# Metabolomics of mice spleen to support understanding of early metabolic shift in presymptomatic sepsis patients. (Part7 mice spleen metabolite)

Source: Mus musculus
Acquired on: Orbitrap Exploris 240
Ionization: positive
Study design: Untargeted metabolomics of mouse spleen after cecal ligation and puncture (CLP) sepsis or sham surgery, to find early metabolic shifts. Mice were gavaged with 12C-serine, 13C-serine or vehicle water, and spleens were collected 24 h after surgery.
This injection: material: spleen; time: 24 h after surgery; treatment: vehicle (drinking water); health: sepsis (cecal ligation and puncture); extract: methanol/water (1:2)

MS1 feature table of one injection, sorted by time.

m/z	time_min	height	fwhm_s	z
719.070	4.74	3.2e5	2	-
251.106	4.75	3.1e6	3	-
343.209	4.75	1.1e6	3	-
245.113	4.75	1.1e6	3	-
396.222	4.75	6.8e5	3	1
829.825	4.75	4.4e5	3	-
830.111	4.75	3.8e5	3	-
676.608	4.75	3.7e5	4	-
516.946	4.76	1.2e6	2	3
424.217	4.76	8.0e5	2	-
255.132	4.76	7.2e5	3	-
333.074	4.76	3.7e5	3	-
829.967	4.76	3.5e5	4	-
605.352	4.77	9.5e5	3	-
487.251	4.78	1.4e6	3	-
286.187	4.78	1.3e6	3	-
219.712	4.78	7.6e5	3	-
208.653	4.78	5.7e5	3	-
238.124	4.79	8.8e5	3	2
473.272	4.79	8.5e5	3	3
475.241	4.79	5.8e5	3	-
286.685	4.79	4.0e5	3	-
461.272	4.79	3.8e5	3	-
166.072	4.79	3.8e5	3	-
162.076	4.79	3.1e5	3	-
544.315	4.81	1.7e6	3	2
253.068	4.81	6.7e5	3	-
363.212	4.81	6.3e5	2	-
339.059	4.81	5.2e5	3	-
359.240	4.81	4.5e5	3	-
313.175	4.81	3.3e5	3	-
127.050	4.81	3.2e5	3	-
276.156	4.81	3.0e5	3	-
251.070	4.81	3.0e5	3	-
323.064	4.81	3.0e5	3	-
242.114	4.82	2.5e6	3	-
290.135	4.82	2.0e6	3	1
485.327	4.82	9.9e5	3	2
407.207	4.82	8.3e5	3	-
327.166	4.82	7.9e5	3	-
264.095	4.82	5.3e5	3	-
229.155	4.82	4.1e5	3	-
363.698	4.82	3.6e5	3	-
273.108	4.82	3.6e5	2	-
359.723	4.82	3.6e5	3	-
272.124	4.82	3.6e5	2	-
340.198	4.82	3.6e5	3	-
323.887	4.82	3.3e5	3	-
288.203	4.83	2.3e6	3	1
417.222	4.83	1.3e6	3	2
281.640	4.83	7.9e5	3	2
444.743	4.83	4.2e5	3	-
157.097	4.83	4.1e5	3	-
331.234	4.83	4.0e5	3	-
444.993	4.83	3.9e5	3	-
375.224	4.83	3.4e5	3	-
384.188	4.84	2.0e6	3	1
258.145	4.84	9.2e5	3	-
501.776	4.84	6.0e5	3	-
246.145	4.84	4.8e5	4	-
610.628	4.84	4.0e5	3	-
400.230	4.85	8.0e5	3	1
315.646	4.85	5.3e5	2	2
456.749	4.85	3.0e5	2	-
233.113	4.86	3.1e6	3	1
311.124	4.86	1.9e6	3	1
359.265	4.86	1.9e6	3	-
318.177	4.86	1.4e6	3	-
416.262	4.86	1.3e6	3	-
222.656	4.86	1.2e6	3	-
301.205	4.86	1.0e6	3	2
279.101	4.86	8.7e5	3	1
261.090	4.86	8.1e5	3	1
104.071	4.86	7.5e5	3	-
237.163	4.86	6.7e5	3	-
400.753	4.86	6.7e5	2	2
409.245	4.86	6.6e5	3	-
255.095	4.86	5.4e5	3	-
341.709	4.86	4.5e5	2	-
183.076	4.86	4.5e5	3	-
473.265	4.86	4.3e5	3	2
413.215	4.86	3.2e5	3	-
601.403	4.86	3.1e5	3	-
732.379	4.87	2.6e6	3	1
517.160	4.87	1.5e6	3	-
445.733	4.87	1.4e6	3	2
477.249	4.87	7.7e5	2	-
252.159	4.87	7.5e5	7	1
275.125	4.87	7.3e5	3	-
317.159	4.87	6.2e5	3	2
260.161	4.87	5.2e5	3	-
74.060	4.87	4.6e5	14	-
461.274	4.87	4.0e5	5	-
288.155	4.87	4.0e5	3	-
336.225	4.87	3.7e5	3	-
361.245	4.87	3.1e5	2	-
306.166	4.88	2.4e6	3	1
345.213	4.88	2.0e6	3	-
604.896	4.88	1.6e6	3	2
375.235	4.88	9.8e5	3	-
403.599	4.88	9.0e5	3	3
393.652	4.88	5.6e5	3	2
440.225	4.88	5.3e5	3	-
187.108	4.88	5.1e5	3	-
400.255	4.88	4.4e5	4	-
573.648	4.88	3.7e5	2	-
227.100	4.88	3.6e5	3	-
270.145	4.88	3.5e5	3	-
424.206	4.90	1.6e6	3	2
335.188	4.90	1.1e6	3	2
603.262	4.90	8.8e5	2	-
331.197	4.90	7.8e5	3	-
317.182	4.90	3.7e5	3	-
215.660	4.90	3.2e5	3	-
336.729	4.91	1.8e6	3	-
431.261	4.91	1.1e6	3	-
304.187	4.91	6.5e5	3	-
345.225	4.91	4.6e5	7	-
495.273	4.91	4.4e5	3	-
376.679	4.91	3.4e5	3	-
298.151	4.91	3.1e5	3	-
259.161	4.92	3.2e6	3	3
359.240	4.92	2.8e6	3	1
349.185	4.92	1.6e6	3	2
244.129	4.92	1.5e6	5	-
639.358	4.92	1.2e6	3	1
401.982	4.92	1.0e6	2	-
415.197	4.92	7.1e5	3	2
237.090	4.92	6.0e5	3	-
426.246	4.92	3.7e5	4	1
251.166	4.92	3.6e5	3	-
290.171	4.92	3.0e5	3	-
317.218	4.93	3.4e6	3	1
802.455	4.93	1.5e6	3	2
401.731	4.93	1.1e6	3	2
248.666	4.93	6.9e5	3	-
404.175	4.93	6.6e5	3	-
496.324	4.93	6.0e5	3	-
113.035	4.93	5.9e5	3	-
251.064	4.93	5.8e5	2	-
305.687	4.93	5.7e5	3	-
285.580	4.93	5.1e5	3	-
453.210	4.93	4.2e5	3	-
283.126	4.93	3.8e5	3	-
314.171	4.93	3.6e5	11	-
476.278	4.93	3.5e5	5	2
420.277	4.93	3.0e5	3	-
234.650	4.94	1.5e6	3	2
468.293	4.94	1.4e6	3	1
545.297	4.94	1.3e6	3	3
283.158	4.94	1.0e6	3	1
153.066	4.94	9.6e5	3	-
303.166	4.94	6.3e5	3	-
817.441	4.94	4.7e5	2	-
613.971	4.94	3.6e5	3	-
411.272	4.95	2.8e6	3	1
260.635	4.95	2.7e6	3	2
604.318	4.95	1.6e6	3	-
520.263	4.95	1.5e6	3	-
356.745	4.95	1.3e6	3	2
206.139	4.95	1.1e6	3	-
318.631	4.95	1.0e6	3	2
197.626	4.95	9.7e5	3	-
427.278	4.95	8.8e5	3	3
640.415	4.95	8.3e5	3	2
432.220	4.95	7.8e5	2	-
406.698	4.95	6.9e5	3	2
454.241	4.95	4.7e5	3	-
129.102	4.95	4.7e5	3	-
398.203	4.95	4.3e5	3	-
302.662	4.95	4.1e5	3	-
274.140	4.96	1.1e6	4	-
112.051	4.96	4.1e5	4	-
301.150	4.96	3.7e5	3	-
176.092	4.97	1.8e6	3	-
483.266	4.97	1.6e6	3	-
231.134	4.97	8.7e5	2	-
723.892	4.97	5.5e5	2	-
144.066	4.97	4.6e5	3	-
418.209	4.97	4.0e5	2	-
133.050	4.97	3.1e5	3	-
725.946	4.98	3.2e6	3	2
480.293	4.98	2.4e6	3	1
482.236	4.98	2.3e6	3	1
384.704	4.98	1.8e6	3	2
607.319	4.98	1.2e6	3	3
359.240	4.98	1.0e6	3	-
724.395	4.98	1.0e6	3	2
427.233	4.98	8.7e5	4	-
232.137	4.98	7.9e5	3	-
708.426	4.98	7.1e5	3	2
368.229	4.98	6.6e5	3	-
290.171	4.98	4.8e5	3	-
374.240	4.98	4.6e5	3	-
253.068	4.98	3.2e5	3	-
260.161	5.00	1.9e6	3	1
852.961	5.00	1.8e6	3	2
136.076	5.00	1.0e6	3	-
225.121	5.00	9.3e5	3	-
426.984	5.00	8.3e5	3	2
248.653	5.00	7.7e5	3	-
261.085	5.00	6.4e5	3	-
315.166	5.00	5.3e5	5	-
587.283	5.00	4.3e5	3	-
171.113	5.00	4.2e5	3	-
397.220	5.01	2.0e6	3	-
291.119	5.01	1.1e6	3	-
273.108	5.01	7.9e5	3	-
126.066	5.01	7.2e5	2	-
338.182	5.01	6.7e5	3	-
413.706	5.01	3.5e5	3	-
263.124	5.02	2.6e6	3	-
448.277	5.02	2.1e6	3	-
157.097	5.02	2.1e6	3	-
70.065	5.02	8.1e5	3	-
402.246	5.02	6.6e5	3	-
147.076	5.02	6.3e5	3	-
389.251	5.02	5.9e5	3	-
635.581	5.02	3.9e5	3	-
331.197	5.02	3.5e5	4	-
794.224	5.02	3.5e5	3	-
72.081	5.02	3.3e5	3	-
326.182	5.03	2.2e6	3	1
441.209	5.03	1.7e6	3	-
340.198	5.03	9.0e5	3	-
222.112	5.03	7.7e5	15	-
387.271	5.04	2.8e6	3	1
359.265	5.04	1.4e6	4	1
436.272	5.04	1.2e6	3	2
437.251	5.04	5.8e5	3	-
317.218	5.04	5.1e5	3	-
347.229	5.04	5.0e5	3	-
506.282	5.04	4.7e5	2	-
308.149	5.04	3.7e5	3	-
155.082	5.04	3.2e5	5	-
370.209	5.05	2.8e6	3	1
529.225	5.05	2.3e6	2	-
187.108	5.05	1.1e6	3	-
514.226	5.05	1.0e6	3	-
359.241	5.05	9.6e5	3	-
459.293	5.05	7.0e5	3	-
659.880	5.05	5.0e5	3	-
398.203	5.05	3.6e5	3	-
262.165	5.06	2.4e6	3	1
310.176	5.06	1.1e6	9	1
460.288	5.06	9.1e5	3	-
307.044	5.06	9.1e5	3	-
258.174	5.06	3.8e5	3	-
369.013	5.06	3.7e5	3	-
153.066	5.06	3.2e5	3	-
138.043	5.06	3.1e5	3	-
319.709	5.07	3.4e6	3	2
217.118	5.07	2.1e6	3	-
258.145	5.07	1.4e6	4	1
417.246	5.07	1.3e6	5	1
540.848	5.07	1.3e6	3	2
587.351	5.07	8.9e5	3	2
478.269	5.07	8.2e5	3	2
359.193	5.07	7.2e5	3	-
412.249	5.07	6.5e5	3	2
638.410	5.07	5.4e5	3	-
388.256	5.07	4.8e5	4	-
416.287	5.07	4.0e5	3	-
375.235	5.07	3.0e5	2	-
274.176	5.08	2.9e6	3	1
345.225	5.08	2.4e6	3	-
501.267	5.08	7.0e5	3	-
492.334	5.08	6.1e5	3	2
307.122	5.08	5.3e5	3	-
544.382	5.08	3.9e5	3	-
391.903	5.08	3.3e5	3	-
314.091	5.10	3.2e6	3	2
437.772	5.10	2.0e6	3	2
391.719	5.10	1.9e6	3	2
630.998	5.10	1.9e6	3	3
402.271	5.10	1.4e6	3	1
627.175	5.10	1.3e6	3	-
333.156	5.10	8.7e5	2	-
199.144	5.10	8.2e5	3	-
223.118	5.10	7.8e5	15	1
421.722	5.10	6.0e5	3	-
292.184	5.10	5.9e5	3	2
296.158	5.10	4.4e5	3	-
225.645	5.10	3.9e5	3	-
245.100	5.10	3.6e5	11	-
414.246	5.10	3.0e5	5	-
359.265	5.11	1.9e6	3	1
269.113	5.11	1.7e6	3	-
303.166	5.11	1.5e6	3	-
477.796	5.11	6.1e5	3	-
374.240	5.11	5.9e5	3	-
454.242	5.11	4.7e5	3	-
239.648	5.11	3.7e5	3	-
325.148	5.11	3.3e5	3	-
654.034	5.11	3.2e5	5	3
326.182	5.12	2.0e6	3	-
488.235	5.12	2.0e6	3	1
306.081	5.12	1.6e6	3	-
418.230	5.12	7.3e5	3	-
276.138	5.12	5.0e5	3	-
420.230	5.12	4.6e5	2	-
494.632	5.12	4.3e5	2	-
435.740	5.12	3.7e5	3	-
399.259	5.12	3.5e5	3	-
211.105	5.12	3.4e5	3	-
322.055	5.12	3.3e5	3	-
361.245	5.13	2.6e6	3	1
332.182	5.13	2.1e6	3	-
596.267	5.13	1.2e6	3	1
556.236	5.13	5.9e5	3	-
331.198	5.13	5.7e5	3	-
442.277	5.13	4.3e5	3	-
405.271	5.14	2.7e6	3	-
225.121	5.14	2.1e6	3	1
726.927	5.14	1.7e6	3	2
546.806	5.14	1.4e6	3	2
207.080	5.14	7.0e5	3	-
364.873	5.14	6.1e5	3	3
772.215	5.14	5.6e5	3	2
430.229	5.14	5.4e5	3	-
401.215	5.14	5.2e5	3	-
761.465	5.14	4.3e5	3	2
204.136	5.14	4.0e5	3	-
303.064	5.14	3.9e5	3	-
271.075	5.14	3.1e5	5	-
488.972	5.15	3.1e6	3	3
732.954	5.15	1.9e6	3	2
151.096	5.15	1.8e6	3	1
268.127	5.15	1.5e6	3	-
444.779	5.15	1.2e6	3	2
147.076	5.15	1.1e6	3	-
507.979	5.15	1.0e6	3	3
229.118	5.15	9.5e5	3	-
342.166	5.15	8.3e5	3	1
239.103	5.15	8.1e5	3	-
286.176	5.15	5.9e5	5	-
89.060	5.15	5.5e5	9	-
617.974	5.15	4.1e5	3	-
340.719	5.15	4.0e5	3	-
527.785	5.15	3.9e5	3	2
528.800	5.15	3.5e5	3	-
221.642	5.15	3.2e5	3	-
321.700	5.15	2.9e5	3	-
241.118	5.16	1.8e6	3	-
258.145	5.16	1.4e6	3	1
296.124	5.16	1.3e6	3	1
240.134	5.16	1.3e6	3	-
368.229	5.16	1.1e6	3	-
245.113	5.16	8.0e5	3	-
317.218	5.16	3.5e5	3	-
388.255	5.16	3.2e5	3	-
377.203	5.16	3.0e5	3	-
259.129	5.17	1.7e6	3	-
381.213	5.17	6.8e5	3	1
455.225	5.17	6.4e5	3	-
498.231	5.17	6.0e5	2	-
187.108	5.18	3.0e6	3	1
467.225	5.18	2.1e6	3	1
90.055	5.18	1.8e6	3	-
666.386	5.18	9.4e5	3	2
177.087	5.18	9.2e5	3	-
114.055	5.18	8.7e5	3	-
314.111	5.18	7.7e5	3	-
203.103	5.18	5.4e5	3	-
495.290	5.18	5.2e5	3	1
444.593	5.18	4.0e5	3	-
403.230	5.18	3.5e5	3	-
619.353	5.18	3.2e5	3	2
545.258	5.18	3.1e5	2	-
225.085	5.18	3.1e5	2	-
357.250	5.18	3.0e5	3	-
550.223	5.19	2.8e6	3	1
253.118	5.19	2.2e6	3	1
291.049	5.19	8.5e5	4	1
345.213	5.19	5.2e5	3	-
543.135	5.19	4.5e5	3	-
490.288	5.19	4.1e5	3	-
567.101	5.19	3.9e5	3	-
417.246	5.19	3.5e5	3	-
138.043	5.19	3.5e5	3	-
275.075	5.21	2.9e6	4	1
573.648	5.21	2.4e6	3	3
603.382	5.21	8.5e5	3	-
359.204	5.21	4.9e5	3	-
159.028	5.21	4.0e5	4	-
430.739	5.21	3.9e5	3	-
452.617	5.21	3.7e5	3	-
859.968	5.21	3.1e5	3	2
302.195	5.22	1.3e6	3	-
262.645	5.22	7.0e5	3	-
344.205	5.22	4.5e5	3	-
310.140	5.23	2.4e6	3	-
527.980	5.23	1.6e6	3	3
441.209	5.23	1.2e6	3	-
208.133	5.23	9.6e5	5	1
555.252	5.23	9.0e5	3	-
524.283	5.23	6.8e5	3	-
362.086	5.23	6.0e5	3	-
791.466	5.23	5.1e5	3	2
211.105	5.24	2.1e6	3	1
